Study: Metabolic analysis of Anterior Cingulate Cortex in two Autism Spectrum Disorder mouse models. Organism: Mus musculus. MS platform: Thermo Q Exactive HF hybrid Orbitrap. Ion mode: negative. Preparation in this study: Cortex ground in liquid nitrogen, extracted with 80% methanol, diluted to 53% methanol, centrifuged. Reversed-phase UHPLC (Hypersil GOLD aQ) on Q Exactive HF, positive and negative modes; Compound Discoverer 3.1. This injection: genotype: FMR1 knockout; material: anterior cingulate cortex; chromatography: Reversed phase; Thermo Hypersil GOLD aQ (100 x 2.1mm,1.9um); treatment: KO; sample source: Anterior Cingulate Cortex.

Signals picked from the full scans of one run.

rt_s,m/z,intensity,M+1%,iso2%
84,728.882,2.6e5,-,-
84,228.086,2.3e5,-,-
84,396.910,2.2e5,-,-
84,486.962,2.0e5,-,-
84,794.912,1.9e5,-,-
84,255.133,1.9e5,-,-
84,460.059,1.7e5,-,-
84,156.997,1.6e5,-,-
84,778.937,1.6e5,-,-
84,390.945,1.5e5,-,-
84,698.931,1.5e5,-,-
84,567.007,1.2e5,-,-
84,616.886,1.2e5,-,-
84,423.057,1.1e5,-,-
85,500.978,1.2e6,13,17
85,614.930,1.1e6,16,34
85,630.904,7.0e5,18,40
85,322.956,6.7e5,-,-
85,420.934,6.1e5,-,-
85,306.982,5.5e5,-,-
85,404.959,5.3e5,-,-
85,387.027,4.5e5,-,-
85,712.908,4.4e5,-,-
85,338.930,3.8e5,-,-
85,502.937,3.5e5,-,-
85,394.030,3.1e5,-,-
85,476.033,2.9e5,-,-
85,492.007,2.9e5,-,-
85,330.880,2.8e5,-,-
85,680.960,2.8e5,-,-
85,600.914,2.6e5,-,-
85,388.985,2.5e5,-,-
85,638.891,2.3e5,-,-
85,458.968,2.2e5,-,-
85,550.899,2.2e5,-,-
85,572.919,2.2e5,-,-
85,584.940,2.0e5,-,-
85,410.004,1.8e5,-,-
85,540.913,1.7e5,-,-
85,714.906,1.6e5,-,-
85,810.885,1.5e5,-,-
85,626.886,1.5e5,-,-
85,312.026,1.4e5,-,-
85,730.880,1.3e5,-,-
85,589.983,1.2e5,-,-
85,428.858,1.2e5,-,-
85,144.974,1.2e5,-,-
85,682.918,1.1e5,-,-
85,850.819,1.1e5,-,-
85,698.893,1.1e5,-,-
86,497.958,9.2e5,30,11
86,529.906,8.9e5,46,30
86,512.934,8.7e5,-,-
86,227.102,5.0e5,-,-
86,490.916,5.0e5,-,-
86,376.964,4.8e5,-,-
86,294.961,4.7e5,-,-
86,611.910,4.4e5,54,25
86,474.942,4.3e5,-,-
86,224.979,3.9e5,-,-
86,595.936,3.7e5,42,-
86,408.912,3.7e5,-,-
86,243.076,3.3e5,-,-
86,654.865,3.1e5,-,-
86,610.912,2.9e5,-,-
86,436.908,2.7e5,-,-
86,412.884,2.6e5,-,-
86,594.938,2.5e5,-,-
86,556.887,2.5e5,-,-
86,670.839,2.3e5,-,-
86,627.884,2.2e5,53,35
86,240.953,2.0e5,-,-
86,693.914,1.9e5,60,-
86,736.869,1.9e5,-,-
86,588.893,1.9e5,-,-
86,646.877,1.9e5,41,-
86,752.844,1.7e5,-,-
86,494.887,1.7e5,-,-
86,360.990,1.5e5,-,-
86,579.962,1.5e5,-,-
86,556.945,1.5e5,-,-
86,480.986,1.4e5,-,-
86,492.914,1.4e5,-,-
86,720.895,1.4e5,-,-
86,510.861,1.3e5,-,-
86,422.931,1.3e5,-,-
86,692.916,1.2e5,-,-
86,233.011,1.2e5,-,-
86,574.916,1.1e5,-,-
86,324.953,1.1e5,-,-
86,656.863,1.1e5,-,-
86,476.900,1.1e5,-,-
86,578.963,1.1e5,-,-
86,334.865,1.1e5,-,-
86,460.926,1.0e5,-,-
86,708.890,1.0e5,-,-
87,414.957,9.5e5,-,-
87,392.938,6.6e5,-,-
87,430.931,6.1e5,-,-
87,496.960,5.6e5,-,-
87,399.981,5.0e5,-,-
87,528.908,4.7e5,-,-
87,416.953,3.9e5,37,-
87,310.935,3.6e5,-,-
87,398.983,3.3e5,-,-
87,499.917,2.9e5,41,-
87,278.987,2.9e5,-,-
87,417.913,2.2e5,-,-
87,572.862,2.1e5,-,-
87,506.890,2.0e5,-,-
87,481.984,1.9e5,-,-
87,498.919,1.9e5,-,-
87,214.906,1.7e5,-,-
87,709.887,1.7e5,-,-
87,483.942,1.6e5,-,-
87,394.936,1.6e5,-,-
87,432.842,1.3e5,-,-
87,622.917,1.2e5,-,-
87,336.947,1.2e5,-,-
87,672.838,1.1e5,-,-
87,292.034,1.1e5,-,-
87,458.910,1.1e5,-,-
88,677.939,1.2e5,-,-
88,416.915,1.1e5,-,-
89,332.954,1.3e6,-,-
89,318.974,3.1e5,-,-
89,401.939,2.1e5,-,-
89,515.891,1.9e5,-,-
89,376.907,1.4e5,-,-
90,319.936,2.2e5,-,-
90,278.930,1.7e5,-,-
90,316.980,9.5e5,-,-
90,294.904,1.3e5,-,-
90,400.978,1.2e5,-,-
91,235.908,2.2e5,-,-
91,335.949,1.7e5,-,-
91,318.938,1.6e5,-,-
91,400.941,1.2e5,-,-
92,608.889,1.2e5,-,-
92,334.948,5.0e5,-,-
92,271.001,4.1e5,-,-
92,303.962,2.0e5,-,-
92,302.964,1.1e5,-,-
93,193.023,2.6e5,-,-
93,131.945,1.5e5,-,-
93,607.891,1.4e5,-,-
93,592.915,1.1e5,-,-
93,130.945,1.0e6,-,-
93,483.117,1.5e5,-,-
94,451.091,3.0e5,19,-
94,467.895,1.3e5,-,-
94,346.072,1.2e5,-,-
94,156.958,1.2e5,-,-
94,212.911,1.1e5,-,-
95,419.065,2.8e5,23,-
95,245.030,1.3e5,-,-
95,261.004,1.2e5,-,-
95,223.034,1.1e5,-,-
95,270.004,1.9e5,-,-
96,509.914,1.2e5,-,-
96,236.043,1.9e5,-,-
96,234.915,1.2e5,-,-
96,235.044,1.2e5,-,-
96,111.043,1.0e5,-,-
97,235.910,2.5e5,-,-
97,234.910,1.5e5,-,-
97,210.946,1.5e5,-,-
97,235.963,1.3e5,-,-
98,113.927,2.1e5,-,-
98,234.962,1.1e5,-,-
98,235.913,1.7e5,-,-
99,236.039,2.7e5,-,-
99,322.059,1.6e5,-,-
99,510.912,1.1e5,-,-
99,234.988,1.2e5,-,-
100,116.932,1.2e5,-,-
101,246.021,2.9e5,-,-
101,173.105,9.6e5,-,-
102,230.047,3.2e5,9,-
102,213.909,2.2e5,-,-
102,253.218,1.2e5,-,-
102,346.057,5.2e5,-,-
102,234.990,1.2e5,-,-
103,310.988,1.1e5,-,-
104,264.983,1.8e5,-,-
104,286.982,1.3e5,-,-
104,116.923,3.3e5,-,-
104,325.004,7.5e5,-,-
104,324.007,3.5e5,-,-
104,287.981,1.5e5,-,-
104,210.008,2.6e5,-,-
104,234.989,1.2e5,-,-
105,263.985,1.2e5,-,-
105,116.952,2.2e5,-,-
105,116.907,2.4e5,-,-
105,236.035,1.3e5,-,-
106,124.041,3.0e5,-,-
106,235.910,2.7e5,-,-
106,116.933,1.7e5,-,-
106,116.951,2.0e5,-,-
106,235.987,1.7e5,-,-
106,326.001,1.4e5,-,-
106,234.913,1.7e5,-,-
107,116.952,2.4e5,-,-
107,290.044,1.4e5,-,-
107,235.913,1.0e5,-,-
108,116.906,2.3e5,-,-
109,222.135,5.6e5,-,-
109,234.990,1.3e5,-,-
109,283.069,1.6e5,-,-
110,235.988,2.0e5,-,-
110,236.042,2.6e5,-,-
110,235.043,1.6e5,-,-
110,143.925,1.5e5,-,-
111,218.023,1.1e5,-,-
112,469.102,2.1e5,-,-
112,262.070,1.4e5,-,-
112,242.079,7.1e5,-,-
112,236.040,2.6e5,-,-
112,235.041,1.6e5,-,-
113,203.946,1.2e5,-,-
113,116.907,2.4e5,-,-
113,135.025,2.2e5,-,-
114,356.029,3.3e5,-,-
114,437.075,1.1e5,-,-
114,285.272,1.6e5,-,-
114,233.009,1.1e5,-,-
114,135.045,1.0e5,-,-
114,234.990,1.0e5,-,-
115,151.040,1.1e5,-,-
115,135.058,4.1e5,-,-
115,135.025,3.3e5,-,-
115,126.031,1.2e5,-,-
115,151.018,1.1e5,-,-
116,357.027,5.7e5,-,-
116,296.008,1.3e5,-,-
116,119.051,4.6e5,-,-
116,234.988,1.2e5,-,-
116,162.935,1.0e5,-,-
117,235.988,1.8e5,-,-
117,237.917,3.7e5,-,-
117,297.006,1.0e5,-,-
118,163.040,2.0e5,-,-
118,433.045,1.5e5,-,-
118,137.036,1.4e5,-,-
118,236.038,2.4e5,-,-
118,252.974,2.3e5,-,-
118,487.954,1.7e5,-,-
118,309.026,1.6e5,-,-
119,293.052,2.5e5,-,-
119,193.964,1.2e5,-,-
119,136.029,7.3e5,-,-
119,310.994,4.5e5,-,-
119,239.913,2.9e5,-,-
119,206.983,2.5e5,-,-
119,311.992,5.5e5,-,-
119,235.912,1.8e5,-,-
119,333.974,1.7e5,-,-
119,232.963,1.2e5,-,-
119,237.955,1.0e5,-,-
119,108.021,8.2e5,-,-
119,328.983,3.3e5,20,17
119,312.988,1.8e5,-,-
119,235.956,1.7e5,-,-
119,387.011,1.5e5,-,-
120,207.980,2.5e5,-,-
120,133.016,1.9e5,-,-
120,309.047,1.3e5,-,-
120,446.941,1.1e5,-,-
120,152.024,2.8e5,-,-
120,343.982,1.2e5,-,-
120,173.082,1.1e5,-,-
120,427.933,2.4e5,-,-
120,404.004,2.3e5,-,-
120,388.009,1.8e5,-,-
120,223.949,1.8e5,-,-
120,488.952,1.1e5,-,-
121,152.030,1.1e6,9,-
121,135.061,5.0e5,-,-
121,235.960,2.6e5,-,-
121,217.035,2.5e5,-,-
121,403.006,1.4e5,-,-
121,252.968,1.2e6,-,-
121,135.025,3.8e5,-,-
121,224.947,1.8e5,-,-
121,254.966,1.7e5,-,-
121,217.022,1.2e5,-,-
121,235.045,1.2e5,-,-
121,267.965,1.1e5,-,-
121,426.935,1.1e5,-,-
121,205.036,1.0e5,-,-
122,326.989,8.8e5,-,-
122,117.056,3.1e5,-,-
122,428.930,2.5e5,-,-
122,483.117,1.2e5,-,-
122,150.019,1.8e5,-,-
123,379.102,1.2e5,-,-
123,429.928,1.1e5,-,-
123,235.913,1.5e5,-,-
123,116.908,1.4e5,-,-
125,280.237,1.5e5,-,-
126,236.037,2.8e5,-,-
126,116.951,2.7e5,-,-
127,236.977,1.2e6,-,-
127,235.041,1.7e5,-,-
128,121.030,7.3e5,-,-
128,130.114,1.5e5,-,-
128,236.043,2.2e5,-,-
128,116.907,2.1e5,-,-
128,237.978,2.1e5,-,-
128,135.005,1.1e5,-,-
129,342.988,3.8e5,-,-
129,360.998,2.9e5,-,-
129,368.984,1.5e5,-,-
129,235.908,2.8e5,-,-
129,116.906,2.5e5,-,-
129,234.910,1.7e5,-,-
129,130.060,1.6e5,-,-
129,135.003,1.0e5,-,-
130,279.039,3.9e5,11,33
130,386.995,2.6e5,-,-
130,110.025,1.9e5,-,-
130,130.115,1.5e5,-,-
130,131.945,1.1e5,-,-
130,306.059,4.1e5,9,-
130,204.943,1.9e5,-,-
130,200.057,1.6e5,-,-
131,375.014,1.9e5,22,-
131,360.001,3.3e5,-,-
131,289.068,1.7e5,-,-
132,303.084,3.3e5,-,-
132,359.004,2.9e5,-,-
132,211.929,1.3e5,-,-
133,181.051,2.1e5,-,-
133,235.988,2.1e5,-,-
133,235.985,1.8e5,-,-
133,116.952,2.0e5,-,-
133,116.922,4.7e5,-,-
134,174.955,5.8e5,-,-
135,191.984,7.8e5,-,-
135,410.939,2.8e5,-,-
135,357.905,1.2e5,-,-
135,177.969,1.2e6,-,-
135,371.920,6.4e5,-,-
135,412.934,3.4e5,-,-
136,116.906,2.5e5,-,-
136,116.951,1.9e5,-,-
136,346.057,1.1e5,-,-
136,355.910,2.7e5,-,-
136,176.961,1.1e5,-,-
136,130.080,1.1e5,-,-
137,130.082,1.8e5,-,-
137,116.952,2.7e5,-,-
138,235.913,1.4e5,-,-
138,116.924,1.3e5,-,-
138,248.024,1.5e5,-,-
138,441.000,1.7e5,-,-
138,292.034,1.6e5,-,-
138,308.044,3.9e5,-,-
138,484.008,1.4e5,-,-
138,389.051,1.2e5,-,-
139,247.026,6.5e5,6,-
139,246.029,4.0e5,-,-
139,100.934,3.8e5,-,-
139,377.123,2.7e5,-,-
139,117.920,1.4e5,-,-
139,203.024,1.3e5,-,-
139,482.013,1.0e5,-,-
139,114.934,7.9e5,-,-
139,378.121,5.4e5,-,-
139,272.100,1.3e5,-,-
139,265.037,1.2e5,-,-
139,379.119,1.0e5,-,-
139,228.065,1.0e5,-,-
139,258.959,1.0e5,-,-
140,293.032,4.0e5,8,-
140,212.091,3.6e5,-,-
140,441.997,2.4e5,-,-
140,469.102,1.6e5,-,-
140,118.933,1.5e5,-,-
140,483.010,2.0e5,-,-
140,235.043,1.7e5,-,-
140,235.906,2.3e5,-,-
140,234.908,1.2e5,-,-
141,308.052,1.9e5,-,-
141,130.060,3.8e5,-,-
141,130.116,2.4e5,-,-
141,316.891,2.1e5,-,-
142,236.042,2.9e5,-,-
143,116.906,2.5e5,-,-
143,130.082,1.4e5,-,-
143,234.962,1.3e5,-,-
144,282.253,1.7e5,-,-
144,229.039,1.8e5,-,-
144,130.113,1.5e5,-,-
144,175.963,1.3e5,-,-
145,116.951,2.2e5,-,-
146,411.937,4.7e5,-,-
146,269.249,2.4e5,-,-
146,236.043,2.0e5,-,-
